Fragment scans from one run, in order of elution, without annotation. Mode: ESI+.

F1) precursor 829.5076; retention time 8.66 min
BIG PEAKS, above 30% of base peak: 829.5083
MID-SIZE PEAKS, 10-30%: 184.0728 / 573.4892
SMALL PEAKS, below 10%: 107.0844 / 121.1002 / 239.2354 / 313.2740 / 333.2007 / 519.2918 / 520.2933 / 551.2821 / 574.4951 / 826.5330 / 827.4877

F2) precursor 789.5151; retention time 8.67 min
BIG PEAKS, above 30% of base peak: 184.0737
MID-SIZE PEAKS, 10-30%: 335.2582 / 529.3884
SMALL PEAKS, below 10%: 149.1268 / 185.0788 / 229.1452 / 269.1747 / 336.2643 / 530.3958 / 569.4197 / 570.4207 / 609.4562 / 770.5298 / 776.5204

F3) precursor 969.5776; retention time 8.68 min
BIG PEAKS, above 30% of base peak: 969.5748
SMALL PEAKS, below 10%: 184.0738 / 499.3696 / 713.3176 / 967.5494

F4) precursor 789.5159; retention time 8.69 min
BIG PEAKS, above 30% of base peak: 184.0739 / 335.2589
MID-SIZE PEAKS, 10-30%: 336.2625 / 529.3878
SMALL PEAKS, below 10%: 105.0683 / 109.1022 / 121.1028 / 173.0405 / 229.1438 / 261.2218 / 269.1750 / 275.1989 / 313.2728 / 569.4178

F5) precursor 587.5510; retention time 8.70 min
BIG PEAKS, above 30% of base peak: 587.5484
SMALL PEAKS, below 10%: 531.2401

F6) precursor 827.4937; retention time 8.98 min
BIG PEAKS, above 30% of base peak: 184.0724 / 313.2756 / 571.4734 / 827.4868
MID-SIZE PEAKS, 10-30%: 259.2060 / 315.2323 / 572.4717 / 573.4880
SMALL PEAKS, below 10%: 239.2359 / 314.2783 / 331.1857 / 549.2653 / 824.5139 / 825.5381

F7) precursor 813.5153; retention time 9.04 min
BIG PEAKS, above 30% of base peak: 813.5125
MID-SIZE PEAKS, 10-30%: 184.0725 / 519.2922
SMALL PEAKS, below 10%: 185.0735 / 317.2085 / 335.2547 / 520.2971 / 521.2958 / 535.2908 / 536.2902 / 633.4489 / 635.4633 / 759.4540 / 811.4940

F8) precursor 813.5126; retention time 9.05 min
BIG PEAKS, above 30% of base peak: 813.5131
MID-SIZE PEAKS, 10-30%: 519.2914
SMALL PEAKS, below 10%: 184.0728 / 317.2065 / 335.2569 / 520.2963 / 521.2972 / 535.2885 / 536.2936 / 635.4595

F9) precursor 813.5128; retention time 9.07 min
BIG PEAKS, above 30% of base peak: 813.5129
SMALL PEAKS, below 10%: 184.0731 / 317.2125 / 333.2458 / 335.2569 / 519.2921 / 520.2966 / 535.2874 / 536.2903

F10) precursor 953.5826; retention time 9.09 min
BIG PEAKS, above 30% of base peak: 953.5812
SMALL PEAKS, below 10%: 659.3595 / 660.3646 / 697.3384 / 698.3438 / 814.5173 / 951.5618

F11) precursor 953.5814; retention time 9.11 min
BIG PEAKS, above 30% of base peak: 953.5819
SMALL PEAKS, below 10%: 313.2731 / 333.2372 / 657.2695 / 659.3623 / 660.3718 / 697.3412 / 698.3513 / 813.5077 / 814.5198 / 815.5173 / 951.5573

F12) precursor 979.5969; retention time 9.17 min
BIG PEAKS, above 30% of base peak: 979.5967
SMALL PEAKS, below 10%: 341.2977 / 697.3554 / 977.5430 / 977.5908

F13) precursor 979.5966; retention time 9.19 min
BIG PEAKS, above 30% of base peak: 979.5990
MID-SIZE PEAKS, 10-30%: 977.5814
SMALL PEAKS, below 10%: 333.2494

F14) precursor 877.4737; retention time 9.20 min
BIG PEAKS, above 30% of base peak: 877.4733
SMALL PEAKS, below 10%: 583.2498 / 621.2286 / 622.2395 / 693.6685 / 694.6628 / 711.6617 / 811.5043 / 812.5078

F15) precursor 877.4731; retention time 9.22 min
BIG PEAKS, above 30% of base peak: 877.4725
SMALL PEAKS, below 10%: 283.0180 / 583.2584 / 621.2223 / 622.2399 / 693.6608 / 694.6666 / 811.4899

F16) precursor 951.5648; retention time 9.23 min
BIG PEAKS, above 30% of base peak: 951.5655
SMALL PEAKS, below 10%: 313.2740 / 535.4286 / 659.3625 / 695.3350 / 949.5878

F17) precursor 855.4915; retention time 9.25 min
BIG PEAKS, above 30% of base peak: 611.4661 / 612.4672
MID-SIZE PEAKS, 10-30%: 283.0190 / 579.2820 / 613.4676 / 837.4870 / 838.4815
SMALL PEAKS, below 10%: 184.0752 / 313.2747 / 353.2659 / 373.2294 / 599.2495 / 853.5654 / 853.6212

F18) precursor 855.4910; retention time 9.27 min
BIG PEAKS, above 30% of base peak: 611.4669 / 612.4675
MID-SIZE PEAKS, 10-30%: 353.2701 / 837.4817 / 838.4838
SMALL PEAKS, below 10%: 184.0734 / 283.0200 / 354.2714 / 373.2390 / 579.2820 / 599.2470 / 613.4714 / 627.4559 / 839.4764

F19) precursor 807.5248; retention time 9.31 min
BIG PEAKS, above 30% of base peak: 807.5258
MID-SIZE PEAKS, 10-30%: 184.0732
SMALL PEAKS, below 10%: 146.9779 / 333.2081 / 497.3088 / 551.2740 / 805.5353

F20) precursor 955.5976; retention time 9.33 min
BIG PEAKS, above 30% of base peak: 955.5955
MID-SIZE PEAKS, 10-30%: 953.5802
SMALL PEAKS, below 10%: 659.3526 / 951.5610 / 952.5838

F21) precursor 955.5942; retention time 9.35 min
BIG PEAKS, above 30% of base peak: 955.5979
SMALL PEAKS, below 10%: 659.3590 / 699.3595 / 820.5334 / 951.5627 / 952.5597 / 953.5751

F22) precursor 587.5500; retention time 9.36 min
BIG PEAKS, above 30% of base peak: 587.5479
SMALL PEAKS, below 10%: 243.2123 / 261.2208 / 313.2757 / 335.2590

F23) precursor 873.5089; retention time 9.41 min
BIG PEAKS, above 30% of base peak: 283.0199 / 855.5021
MID-SIZE PEAKS, 10-30%: 262.2536 / 280.2622 / 692.6614 / 856.4976
SMALL PEAKS, below 10%: 184.0767 / 284.0235 / 285.0217 / 437.2030 / 573.4767 / 595.4727 / 710.6659 / 815.5275

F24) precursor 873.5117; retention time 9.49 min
BIG PEAKS, above 30% of base peak: 283.0194 / 855.4990
MID-SIZE PEAKS, 10-30%: 573.4875 / 595.4680 / 611.4647 / 692.6605 / 693.6617 / 856.5038 / 871.5021
SMALL PEAKS, below 10%: 184.0749 / 284.0252 / 574.4940 / 613.4744 / 710.6632

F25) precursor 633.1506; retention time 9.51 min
BIG PEAKS, above 30% of base peak: 633.1485
SMALL PEAKS, below 10%: 299.0581 / 355.0643

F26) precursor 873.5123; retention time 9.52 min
BIG PEAKS, above 30% of base peak: 283.0195
MID-SIZE PEAKS, 10-30%: 184.0761 / 611.4671 / 692.6573 / 710.6697 / 855.5036 / 856.5034 / 871.4967
SMALL PEAKS, below 10%: 280.2617 / 573.4916 / 595.4703 / 612.4683 / 615.4870 / 693.6593

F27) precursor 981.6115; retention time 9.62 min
BIG PEAKS, above 30% of base peak: 981.6137
SMALL PEAKS, below 10%: 687.3961 / 697.3416 / 698.3398 / 861.4793 / 979.6016

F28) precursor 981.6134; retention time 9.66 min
BIG PEAKS, above 30% of base peak: 981.6119
MID-SIZE PEAKS, 10-30%: 643.2892
SMALL PEAKS, below 10%: 644.2867 / 665.2734 / 697.3369 / 698.3435 / 979.6080

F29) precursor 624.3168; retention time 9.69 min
BIG PEAKS, above 30% of base peak: 621.3079 / 622.0291 / 622.3116
MID-SIZE PEAKS, 10-30%: 561.2864 / 562.2891
SMALL PEAKS, below 10%: 540.0054 / 593.2769

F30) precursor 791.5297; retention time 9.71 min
BIG PEAKS, above 30% of base peak: 184.0730 / 791.5289
MID-SIZE PEAKS, 10-30%: 535.2873
SMALL PEAKS, below 10%: 219.1745 / 497.3092 / 536.2837 / 536.3140 / 609.4642 / 621.3048 / 733.4283 / 788.4783 / 789.5249 / 789.5639

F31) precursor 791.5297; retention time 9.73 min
BIG PEAKS, above 30% of base peak: 184.0728 / 791.5283
SMALL PEAKS, below 10%: 497.3086 / 535.2875 / 536.2870 / 610.4495 / 733.4426 / 788.4542 / 788.5459 / 788.6066 / 789.5240

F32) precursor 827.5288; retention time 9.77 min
BIG PEAKS, above 30% of base peak: 827.5287
SMALL PEAKS, below 10%: 184.0726 / 519.2960 / 549.2907 / 550.3105 / 825.5583

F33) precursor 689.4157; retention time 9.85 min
BIG PEAKS, above 30% of base peak: 379.0907 / 411.1165
MID-SIZE PEAKS, 10-30%: 380.0967 / 412.1183 / 687.5065
SMALL PEAKS, below 10%: 267.1164 / 335.0990

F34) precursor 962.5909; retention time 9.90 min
BIG PEAKS, above 30% of base peak: 962.5891
MID-SIZE PEAKS, 10-30%: 681.3490
SMALL PEAKS, below 10%: 682.3488 / 683.3578 / 684.3572 / 736.5362 / 737.5317 / 796.5372 / 959.5605

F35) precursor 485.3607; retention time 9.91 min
BIG PEAKS, above 30% of base peak: 485.3594
MID-SIZE PEAKS, 10-30%: 483.3470
SMALL PEAKS, below 10%: 189.1642 / 208.0620

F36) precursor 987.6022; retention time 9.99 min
BIG PEAKS, above 30% of base peak: 987.6039
SMALL PEAKS, below 10%: 681.3480 / 682.3445 / 709.3737 / 984.6379 / 985.6415

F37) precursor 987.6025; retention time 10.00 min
BIG PEAKS, above 30% of base peak: 987.6027
SMALL PEAKS, below 10%: 681.3495 / 682.3433 / 704.6223 / 709.3756 / 822.5740 / 984.6263

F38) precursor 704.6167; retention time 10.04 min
BIG PEAKS, above 30% of base peak: 704.6160
SMALL PEAKS, below 10%: 690.6426

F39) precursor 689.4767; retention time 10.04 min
BIG PEAKS, above 30% of base peak: 267.1199 / 689.4744
MID-SIZE PEAKS, 10-30%: 687.4819
SMALL PEAKS, below 10%: 268.1205

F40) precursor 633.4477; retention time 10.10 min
BIG PEAKS, above 30% of base peak: 633.4495
MID-SIZE PEAKS, 10-30%: 211.0948
SMALL PEAKS, below 10%: 212.0971 / 423.3625 / 445.3449 / 446.3492 / 463.3488 / 631.4337

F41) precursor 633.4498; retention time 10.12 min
BIG PEAKS, above 30% of base peak: 633.4486
MID-SIZE PEAKS, 10-30%: 211.0936
SMALL PEAKS, below 10%: 212.0972 / 445.3430 / 446.3496 / 463.3549 / 464.3561

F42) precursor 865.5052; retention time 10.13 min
BIG PEAKS, above 30% of base peak: 797.5174 / 798.5195
MID-SIZE PEAKS, 10-30%: 519.2885 / 799.5258
SMALL PEAKS, below 10%: 559.2855 / 800.5317 / 819.5065 / 863.5521

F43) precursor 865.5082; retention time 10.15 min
BIG PEAKS, above 30% of base peak: 797.5161 / 798.5213
MID-SIZE PEAKS, 10-30%: 799.5246
SMALL PEAKS, below 10%: 519.2899 / 520.2957 / 800.5201 / 819.5015

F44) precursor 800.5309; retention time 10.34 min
BIG PEAKS, above 30% of base peak: 146.9812 / 184.0732 / 621.4838 / 745.4796 / 800.5328
MID-SIZE PEAKS, 10-30%: 599.5016 / 617.4546 / 622.4928 / 741.4467 / 746.4782 / 797.5201 / 798.5555
SMALL PEAKS, below 10%: 124.9968 / 595.4722

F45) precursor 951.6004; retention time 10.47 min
BIG PEAKS, above 30% of base peak: 951.6013
SMALL PEAKS, below 10%: 184.0694 / 681.3491 / 764.5735

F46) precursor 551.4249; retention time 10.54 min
BIG PEAKS, above 30% of base peak: 145.1018

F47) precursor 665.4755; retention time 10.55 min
BIG PEAKS, above 30% of base peak: 633.4506 / 634.4518 / 665.4786
MID-SIZE PEAKS, 10-30%: 662.4844 / 663.4879
SMALL PEAKS, below 10%: 211.0953 / 239.1281 / 311.2970 / 635.4644 / 663.4434

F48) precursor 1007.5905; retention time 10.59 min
BIG PEAKS, above 30% of base peak: 939.6066 / 940.6021
MID-SIZE PEAKS, 10-30%: 941.6153
SMALL PEAKS, below 10%: 942.6085 / 961.5923

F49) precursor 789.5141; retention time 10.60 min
BIG PEAKS, above 30% of base peak: 787.5358 / 789.5143
MID-SIZE PEAKS, 10-30%: 533.2712
SMALL PEAKS, below 10%: 184.0786 / 195.0024 / 335.2556 / 505.2736 / 511.2917 / 512.2933 / 519.2886 / 534.2704 / 613.4787 / 735.4614 / 786.5259

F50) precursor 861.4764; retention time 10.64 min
BIG PEAKS, above 30% of base peak: 861.4784
MID-SIZE PEAKS, 10-30%: 283.0198 / 605.2421 / 857.5724 / 858.0706 / 858.5755 / 859.0834 / 859.5737
SMALL PEAKS, below 10%: 579.2302 / 859.4657 / 859.5189

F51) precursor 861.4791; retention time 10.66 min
BIG PEAKS, above 30% of base peak: 861.4758
MID-SIZE PEAKS, 10-30%: 283.0182 / 858.0757 / 858.5787 / 859.0826 / 859.5895
SMALL PEAKS, below 10%: 583.2440 / 584.2482 / 605.2372 / 606.2361 / 857.5673

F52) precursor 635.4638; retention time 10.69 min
BIG PEAKS, above 30% of base peak: 211.0931 / 635.4635
MID-SIZE PEAKS, 10-30%: 632.4940 / 633.4479 / 633.4987
SMALL PEAKS, below 10%: 195.0614 / 212.1014 / 225.0692 / 617.4587

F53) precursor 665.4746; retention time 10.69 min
BIG PEAKS, above 30% of base peak: 665.4768
SMALL PEAKS, below 10%: 204.1069 / 284.8095 / 423.3616 / 647.4646 / 663.4759

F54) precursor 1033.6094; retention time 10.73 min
BIG PEAKS, above 30% of base peak: 965.6188 / 966.6228
MID-SIZE PEAKS, 10-30%: 861.4793 / 862.4785 / 967.6239
SMALL PEAKS, below 10%: 863.4960 / 968.6263

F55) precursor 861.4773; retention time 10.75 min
BIG PEAKS, above 30% of base peak: 861.4769
MID-SIZE PEAKS, 10-30%: 605.2376
SMALL PEAKS, below 10%: 270.9866 / 283.0201 / 583.2540 / 584.2527 / 606.2348 / 801.5405 / 858.0743 / 858.5716 / 859.0754 / 859.5360 / 859.5831

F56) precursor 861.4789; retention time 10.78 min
BIG PEAKS, above 30% of base peak: 861.4773
SMALL PEAKS, below 10%: 583.2493 / 584.2521 / 605.2355 / 606.2315 / 607.2277 / 775.5397 / 801.5496 / 802.5525 / 803.5653 / 857.5604 / 858.5696 / 859.0771 / 859.5732

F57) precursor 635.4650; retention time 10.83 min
BIG PEAKS, above 30% of base peak: 197.0788 / 603.4384 / 635.4645
MID-SIZE PEAKS, 10-30%: 604.4388 / 633.4451
SMALL PEAKS, below 10%: 198.0832 / 211.0935 / 355.2427 / 605.4412 / 633.5299

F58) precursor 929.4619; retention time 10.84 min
BIG PEAKS, above 30% of base peak: 861.4781 / 862.4782
MID-SIZE PEAKS, 10-30%: 863.4849
SMALL PEAKS, below 10%: 583.2577 / 801.5504 / 862.6423 / 864.4790 / 927.6163

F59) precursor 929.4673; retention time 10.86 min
BIG PEAKS, above 30% of base peak: 861.4777 / 862.4784
MID-SIZE PEAKS, 10-30%: 863.4807 / 929.4697
SMALL PEAKS, below 10%: 605.2339 / 763.4997 / 862.6477 / 863.6493 / 864.4695 / 927.5807 / 927.6301

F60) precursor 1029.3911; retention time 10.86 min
BIG PEAKS, above 30% of base peak: 861.4802 / 862.4755
MID-SIZE PEAKS, 10-30%: 863.4759
SMALL PEAKS, below 10%: 605.2465 / 862.6370 / 1026.6926 / 1027.7422

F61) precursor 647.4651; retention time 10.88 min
BIG PEAKS, above 30% of base peak: 209.0794 / 225.1086 / 647.4653
SMALL PEAKS, below 10%: 210.0802 / 226.1134 / 445.3429 / 463.3588 / 645.4813

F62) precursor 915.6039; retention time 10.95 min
BIG PEAKS, above 30% of base peak: 915.6016
SMALL PEAKS, below 10%: 641.2618 / 643.2789 / 659.3637 / 660.3637 / 778.5474 / 861.4803 / 862.4697 / 913.6716

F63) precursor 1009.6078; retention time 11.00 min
BIG PEAKS, above 30% of base peak: 941.6182 / 942.6212
MID-SIZE PEAKS, 10-30%: 943.6310
SMALL PEAKS, below 10%: 944.6316 / 964.6086

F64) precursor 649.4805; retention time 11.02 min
BIG PEAKS, above 30% of base peak: 649.4808
MID-SIZE PEAKS, 10-30%: 211.0921 / 468.3577 / 617.4538 / 618.4594
SMALL PEAKS, below 10%: 204.1100 / 469.3612 / 470.3566 / 605.4570 / 619.4600 / 646.4932 / 647.3616 / 647.4755

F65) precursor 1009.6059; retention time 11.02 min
BIG PEAKS, above 30% of base peak: 941.6185 / 942.6215
MID-SIZE PEAKS, 10-30%: 943.6224
SMALL PEAKS, below 10%: 685.3676 / 944.6306

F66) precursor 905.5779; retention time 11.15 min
BIG PEAKS, above 30% of base peak: 538.2581 / 625.2649 / 626.2713 / 627.2807 / 903.5656 / 905.5800
MID-SIZE PEAKS, 10-30%: 537.2504 / 539.2617 / 565.2440 / 567.2581 / 607.2570 / 628.2831 / 885.5581
SMALL PEAKS, below 10%: 581.2726

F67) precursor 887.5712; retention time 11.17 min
BIG PEAKS, above 30% of base peak: 591.2614 / 592.2679 / 609.2723 / 887.5715
MID-SIZE PEAKS, 10-30%: 531.2373 / 608.2666 / 610.2742
SMALL PEAKS, below 10%: 549.2502 / 559.2319 / 593.2664 / 611.2759 / 869.5571 / 870.5601 / 871.5586

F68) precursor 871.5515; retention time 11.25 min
BIG PEAKS, above 30% of base peak: 803.5671 / 804.5671
MID-SIZE PEAKS, 10-30%: 591.2579 / 805.5803 / 869.5510
SMALL PEAKS, below 10%: 519.2898 / 806.5825

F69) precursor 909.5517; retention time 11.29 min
BIG PEAKS, above 30% of base peak: 631.2537 / 632.2578 / 838.6415 / 909.5509
MID-SIZE PEAKS, 10-30%: 537.2281 / 555.2354 / 581.2156 / 587.2700 / 613.2425 / 839.6434
SMALL PEAKS, below 10%: 556.2433 / 588.2661 / 614.2455 / 633.2626

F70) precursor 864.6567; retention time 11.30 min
BIG PEAKS, above 30% of base peak: 864.6545
SMALL PEAKS, below 10%: 583.2634 / 591.2619 / 697.4709 / 861.4840 / 861.7091 / 862.4767 / 862.6163

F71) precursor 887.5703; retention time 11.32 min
BIG PEAKS, above 30% of base peak: 591.2610 / 592.2647 / 609.2714
MID-SIZE PEAKS, 10-30%: 549.2496 / 608.2640 / 610.2747 / 869.5582 / 887.5695
SMALL PEAKS, below 10%: 531.2402 / 548.2408 / 559.2343 / 593.2673 / 611.2783 / 870.5612

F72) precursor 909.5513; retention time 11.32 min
BIG PEAKS, above 30% of base peak: 631.2534 / 632.2568 / 909.5527
MID-SIZE PEAKS, 10-30%: 537.2293 / 555.2347 / 581.2177 / 587.2631 / 613.2421 / 838.6394 / 839.6443
SMALL PEAKS, below 10%: 538.2287 / 556.2421 / 614.2474 / 633.2607

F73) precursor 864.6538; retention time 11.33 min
BIG PEAKS, above 30% of base peak: 864.6528
SMALL PEAKS, below 10%: 226.9505 / 591.2617 / 697.4887 / 861.4788 / 861.6246 / 862.4835

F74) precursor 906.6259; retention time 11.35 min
BIG PEAKS, above 30% of base peak: 631.2535 / 838.6398
MID-SIZE PEAKS, 10-30%: 537.2251 / 555.2372 / 581.2143 / 587.2665 / 613.2427 / 632.2597 / 839.6378
SMALL PEAKS, below 10%: 538.2323 / 556.2374 / 582.2195 / 633.2574 / 840.6428

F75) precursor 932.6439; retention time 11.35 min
BIG PEAKS, above 30% of base peak: 864.6532 / 865.6539 / 929.2272 / 930.2212
MID-SIZE PEAKS, 10-30%: 866.6624 / 930.6187
SMALL PEAKS, below 10%: 861.4876 / 865.4932 / 887.6473 / 929.6447

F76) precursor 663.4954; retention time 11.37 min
BIG PEAKS, above 30% of base peak: 211.0934 / 617.4535 / 618.4566
MID-SIZE PEAKS, 10-30%: 619.4668 / 663.4933
SMALL PEAKS, below 10%: 212.0968 / 661.4927

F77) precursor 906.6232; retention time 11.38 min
BIG PEAKS, above 30% of base peak: 631.2540 / 838.6359 / 839.6417
MID-SIZE PEAKS, 10-30%: 537.2261 / 555.2392 / 581.2267 / 613.2402 / 632.2603 / 840.6438 / 903.5635 / 904.5668
SMALL PEAKS, below 10%: 587.2650 / 633.2545 / 841.6459

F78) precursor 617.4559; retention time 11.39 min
BIG PEAKS, above 30% of base peak: 209.0777 / 617.4545
MID-SIZE PEAKS, 10-30%: 477.9853 / 540.0070 / 615.5740
SMALL PEAKS, below 10%: 210.0813 / 476.0008 / 558.0203

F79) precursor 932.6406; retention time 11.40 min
BIG PEAKS, above 30% of base peak: 864.6550 / 865.6594
MID-SIZE PEAKS, 10-30%: 866.6607
SMALL PEAKS, below 10%: 863.4830 / 867.6530 / 886.6465 / 929.2264 / 930.2260 / 930.6231

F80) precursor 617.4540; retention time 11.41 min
BIG PEAKS, above 30% of base peak: 209.0782 / 617.4550
MID-SIZE PEAKS, 10-30%: 540.0029
SMALL PEAKS, below 10%: 210.0821 / 477.9944 / 558.0142 / 615.5839

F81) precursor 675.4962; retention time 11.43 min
BIG PEAKS, above 30% of base peak: 267.1197 / 675.4960
MID-SIZE PEAKS, 10-30%: 219.0607 / 237.1115 / 268.1261 / 627.4349 / 643.4671
SMALL PEAKS, below 10%: 628.4457 / 631.4653 / 644.4662 / 673.5057

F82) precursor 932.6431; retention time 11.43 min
BIG PEAKS, above 30% of base peak: 864.6553 / 865.6566
MID-SIZE PEAKS, 10-30%: 866.6607
SMALL PEAKS, below 10%: 158.9627 / 655.2434 / 695.4234 / 862.4763 / 867.6597 / 886.6389 / 930.6193

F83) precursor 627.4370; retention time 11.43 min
BIG PEAKS, above 30% of base peak: 219.0608 / 627.4365
SMALL PEAKS, below 10%: 195.9719 / 220.0618 / 221.0735 / 624.0381 / 625.3995

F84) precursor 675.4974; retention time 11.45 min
BIG PEAKS, above 30% of base peak: 267.1207 / 675.4967
MID-SIZE PEAKS, 10-30%: 627.4400 / 643.4740 / 673.4821
SMALL PEAKS, below 10%: 219.0583 / 237.1089 / 265.1061 / 268.1244 / 269.1271 / 628.4406 / 644.4674

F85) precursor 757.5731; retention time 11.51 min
BIG PEAKS, above 30% of base peak: 335.2180 / 755.5574 / 757.5759
MID-SIZE PEAKS, 10-30%: 184.0721 / 333.2011 / 688.6208 / 689.6281
SMALL PEAKS, below 10%: 317.2099 / 334.2077 / 336.2207 / 688.5026 / 697.4888 / 754.5877 / 755.4613

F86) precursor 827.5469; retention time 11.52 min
BIG PEAKS, above 30% of base peak: 549.2497 / 550.2525 / 827.5491
MID-SIZE PEAKS, 10-30%: 548.2389 / 758.5830
SMALL PEAKS, below 10%: 521.2543 / 551.2618 / 688.6267 / 689.6262 / 757.5770 / 759.5967 / 799.5547 / 825.5658

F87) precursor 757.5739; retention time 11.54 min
BIG PEAKS, above 30% of base peak: 335.2190 / 755.5593 / 757.5739
MID-SIZE PEAKS, 10-30%: 333.2045
SMALL PEAKS, below 10%: 158.9640 / 184.0746 / 334.2052 / 336.2237 / 445.3440 / 618.4926 / 627.4326 / 688.6270 / 689.6277 / 754.5831

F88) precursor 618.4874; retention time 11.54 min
BIG PEAKS, above 30% of base peak: 210.1100 / 618.4849
MID-SIZE PEAKS, 10-30%: 540.0045 / 615.5786
SMALL PEAKS, below 10%: 211.1124 / 475.9939 / 477.9846 / 558.0127 / 616.5848

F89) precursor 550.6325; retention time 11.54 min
BIG PEAKS, above 30% of base peak: 550.6291
SMALL PEAKS, below 10%: 295.2064

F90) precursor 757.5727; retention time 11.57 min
BIG PEAKS, above 30% of base peak: 333.2055 / 755.5583 / 757.5694
MID-SIZE PEAKS, 10-30%: 184.0739 / 335.2205
SMALL PEAKS, below 10%: 331.1877 / 334.2093 / 445.3459 / 754.5566

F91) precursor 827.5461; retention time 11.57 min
BIG PEAKS, above 30% of base peak: 549.2497 / 550.2524 / 827.5480
MID-SIZE PEAKS, 10-30%: 548.2405
SMALL PEAKS, below 10%: 521.2549 / 551.2563 / 756.5612 / 757.5657 / 758.5747 / 760.5919

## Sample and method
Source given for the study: food metagenome
Mass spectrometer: maXis
Study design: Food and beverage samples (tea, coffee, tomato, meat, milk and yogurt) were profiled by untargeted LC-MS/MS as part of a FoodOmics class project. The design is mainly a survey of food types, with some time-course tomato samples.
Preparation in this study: Ethanol extraction (FoodOmics protocol); C18 reversed-phase UHPLC; Bruker maXis Impact qTOF, positive polarity, MS and MS/MS.
Run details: material: White tea; extract: ethanol; method: C18 reversed-phase UHPLC, maXis Impact, positive mode
Title: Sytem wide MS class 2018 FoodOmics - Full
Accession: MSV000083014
